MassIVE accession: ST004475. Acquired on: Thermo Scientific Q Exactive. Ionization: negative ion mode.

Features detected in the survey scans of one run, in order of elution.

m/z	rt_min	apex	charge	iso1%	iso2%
459.260	5.68	5.4e4	-	-	-
445.244	5.68	5.4e4	-	-	-
509.958	5.68	5.3e4	-	-	-
359.207	5.68	5.2e4	-	-	-
343.176	5.68	4.6e4	-	-	-
125.061	5.68	4.3e4	-	-	-
123.048	5.68	4.2e4	-	-	-
519.317	5.68	4.0e4	-	-	-
475.254	5.68	3.9e4	-	-	-
269.139	5.68	3.8e4	-	-	-
377.181	5.68	3.7e4	-	-	-
245.139	5.68	3.5e4	-	-	-
419.264	5.68	3.3e4	-	-	-
204.968	5.68	3.3e4	-	-	-
234.150	5.68	3.3e4	-	-	-
141.071	5.69	3.6e5	-	-	-
155.072	5.69	3.5e5	1	10	-
103.957	5.69	3.3e5	-	-	-
97.066	5.69	2.0e5	-	-	-
168.066	5.69	1.7e5	-	-	-
379.197	5.69	1.7e5	-	-	-
205.989	5.69	1.7e5	-	-	-
150.002	5.69	1.5e5	-	-	-
437.239	5.69	1.2e5	-	-	-
421.244	5.69	1.1e5	-	-	-
118.041	5.69	1.1e5	-	-	-
333.155	5.69	1.0e5	-	-	-
391.197	5.69	1.0e5	-	-	-
275.150	5.69	8.2e4	-	-	-
299.150	5.69	8.1e4	-	-	-
144.067	5.69	7.7e4	-	-	-
331.176	5.69	7.4e4	-	-	-
137.061	5.69	7.1e4	-	-	-
136.017	5.69	7.0e4	-	-	-
321.155	5.69	6.9e4	-	-	-
373.187	5.69	6.7e4	-	-	-
461.275	5.69	6.7e4	-	-	-
136.040	5.69	6.4e4	-	-	-
217.108	5.69	6.2e4	-	-	-
183.066	5.69	6.2e4	-	-	-
301.165	5.69	6.1e4	-	-	-
139.076	5.69	5.9e4	-	-	-
335.171	5.69	5.7e4	-	-	-
431.228	5.69	5.6e4	-	-	-
493.265	5.69	5.5e4	-	-	-
142.051	5.69	5.3e4	-	-	-
221.154	5.69	5.0e4	-	-	-
153.092	5.69	4.9e4	-	-	-
289.129	5.69	4.9e4	-	-	-
156.002	5.69	4.7e4	-	-	-
417.213	5.69	4.7e4	-	-	-
479.286	5.69	4.6e4	-	-	-
453.234	5.69	4.4e4	-	-	-
153.056	5.69	4.3e4	-	-	-
190.015	5.69	4.3e4	-	-	-
507.280	5.69	4.3e4	-	-	-
106.041	5.69	4.2e4	-	-	-
287.150	5.69	4.2e4	-	-	-
233.103	5.69	4.1e4	-	-	-
232.975	5.69	4.1e4	-	-	-
144.076	5.69	4.0e4	-	-	-
152.047	5.69	4.0e4	-	-	-
327.181	5.69	4.0e4	-	-	-
551.306	5.69	4.0e4	-	-	-
379.234	5.69	3.9e4	-	-	-
187.108	5.69	3.7e4	-	-	-
285.182	5.69	3.7e4	-	-	-
463.254	5.69	3.7e4	-	-	-
417.249	5.69	3.6e4	-	-	-
253.086	5.69	3.6e4	-	-	-
403.197	5.69	3.5e4	-	-	-
473.275	5.69	3.4e4	-	-	-
186.017	5.69	3.3e4	-	-	-
119.054	5.70	2.2e5	-	-	-
275.065	5.70	1.9e5	-	-	-
99.045	5.70	1.7e5	-	-	-
105.955	5.70	1.5e5	-	-	-
259.118	5.70	1.4e5	-	-	-
317.160	5.70	1.3e5	-	-	-
313.104	5.70	1.2e5	-	-	-
241.108	5.70	1.2e5	-	-	-
375.202	5.70	1.0e5	-	-	-
224.165	5.70	1.0e5	-	-	-
111.045	5.70	8.9e4	-	-	-
95.050	5.70	8.9e4	-	-	-
361.187	5.70	8.5e4	-	-	-
159.066	5.70	8.4e4	-	-	-
93.035	5.70	8.1e4	-	-	-
150.056	5.70	7.9e4	-	-	-
433.244	5.70	7.6e4	-	-	-
92.034	5.70	7.3e4	-	-	-
273.134	5.70	7.2e4	-	-	-
112.040	5.70	7.0e4	-	-	-
477.270	5.70	6.9e4	-	-	-
346.260	5.70	6.7e4	-	-	-
347.171	5.70	6.6e4	-	-	-
187.097	5.70	6.5e4	-	-	-
202.029	5.70	6.2e4	-	-	-
90.019	5.70	6.1e4	-	-	-
403.233	5.70	6.0e4	-	-	-
118.010	5.70	5.8e4	-	-	-
265.026	5.70	5.4e4	-	-	-
303.181	5.70	5.4e4	-	-	-
291.145	5.70	5.3e4	-	-	-
435.260	5.70	5.2e4	-	-	-
151.051	5.70	5.2e4	-	-	-
389.218	5.70	5.1e4	-	-	-
435.223	5.70	5.0e4	-	-	-
235.181	5.70	4.9e4	-	-	-
535.290	5.70	4.7e4	-	-	-
183.060	5.70	4.7e4	-	-	-
195.102	5.70	4.6e4	-	-	-
329.160	5.70	4.6e4	-	-	-
553.323	5.70	4.3e4	-	-	-
185.093	5.70	4.3e4	-	-	-
109.030	5.70	4.3e4	-	-	-
183.005	5.70	4.2e4	-	-	-
451.255	5.70	4.2e4	-	-	-
387.202	5.70	4.2e4	-	-	-
297.103	5.70	4.2e4	-	-	-
401.218	5.70	4.1e4	-	-	-
345.155	5.70	3.7e4	-	-	-
120.035	5.70	3.6e4	-	-	-
177.092	5.70	3.6e4	-	-	-
152.002	5.70	3.6e4	-	-	-
331.140	5.70	3.5e4	-	-	-
159.102	5.70	3.4e4	-	-	-
165.055	5.70	3.2e4	-	-	-
139.051	5.70	3.1e4	-	-	-
74.024	5.71	2.9e5	-	-	-
186.103	5.71	1.5e5	-	-	-
145.050	5.71	1.3e5	-	-	-
88.040	5.71	1.2e5	-	-	-
109.041	5.71	1.2e5	-	-	-
177.077	5.71	8.1e4	-	-	-
137.036	5.71	7.3e4	-	-	-
118.092	5.71	6.0e4	-	-	-
403.264	5.71	5.8e4	-	-	-
201.077	5.71	5.6e4	-	-	-
315.145	5.71	5.2e4	-	-	-
166.051	5.71	4.7e4	-	-	-
165.041	5.71	4.6e4	-	-	-
245.103	5.71	4.0e4	-	-	-
152.035	5.71	3.9e4	-	-	-
102.020	5.71	3.8e4	-	-	-
124.040	5.71	3.8e4	-	-	-
110.036	5.71	3.7e4	-	-	-
187.061	5.71	3.4e4	-	-	-
195.077	5.71	3.2e4	-	-	-
130.060	5.72	1.6e5	-	-	-
95.025	5.72	1.1e5	-	-	-
148.907	5.72	1.1e5	-	-	-
72.009	5.72	9.9e4	-	-	-
179.918	5.72	6.2e4	-	-	-
87.020	5.72	4.2e4	-	-	-
281.108	5.73	3.6e5	1	11	-
126.056	5.73	1.3e5	-	-	-
123.056	5.73	1.2e5	-	-	-
173.956	5.73	9.6e4	-	-	-
82.041	5.73	7.6e4	-	-	-
128.045	5.73	7.5e4	-	-	-
156.001	5.73	5.5e4	-	-	-
166.014	5.73	4.4e4	-	-	-
146.025	5.73	4.1e4	-	-	-
181.135	5.73	3.4e4	-	-	-
114.936	5.74	3.4e5	-	-	-
105.017	5.74	3.4e5	-	-	-
127.897	5.74	3.3e5	-	-	-
146.908	5.74	3.1e5	-	-	-
132.868	5.74	2.6e5	-	-	-
94.981	5.74	2.3e5	-	-	-
171.958	5.74	2.3e5	-	-	-
218.006	5.74	1.6e5	-	-	-
116.935	5.74	1.6e5	-	-	-
174.992	5.74	1.6e5	-	-	-
195.051	5.74	1.3e5	-	-	-
158.939	5.74	1.2e5	-	-	-
172.958	5.74	1.1e5	-	-	-
96.960	5.74	1.0e5	-	-	-
133.014	5.74	6.6e4	-	-	-
154.947	5.74	4.5e4	-	-	-
243.009	5.74	4.1e4	-	-	-
199.134	5.74	3.9e4	-	-	-
162.940	5.75	1.8e5	-	-	-
104.021	5.75	1.6e5	-	-	-
116.929	5.75	8.9e4	-	-	-
165.039	5.75	5.9e4	-	-	-
122.061	5.75	5.8e4	-	-	-
82.030	5.75	5.6e4	-	-	-
193.035	5.75	3.3e4	-	-	-
418.974	5.75	3.2e5	-	-	-
311.169	5.75	2.1e5	-	-	-
379.197	5.75	1.9e5	-	-	-
265.075	5.75	1.8e5	-	-	-
240.992	5.75	1.5e5	-	-	-
333.155	5.75	1.3e5	-	-	-
325.184	5.75	1.2e5	-	-	-
421.244	5.75	1.2e5	-	-	-
299.150	5.75	8.6e4	-	-	-
120.017	5.75	8.2e4	-	-	-
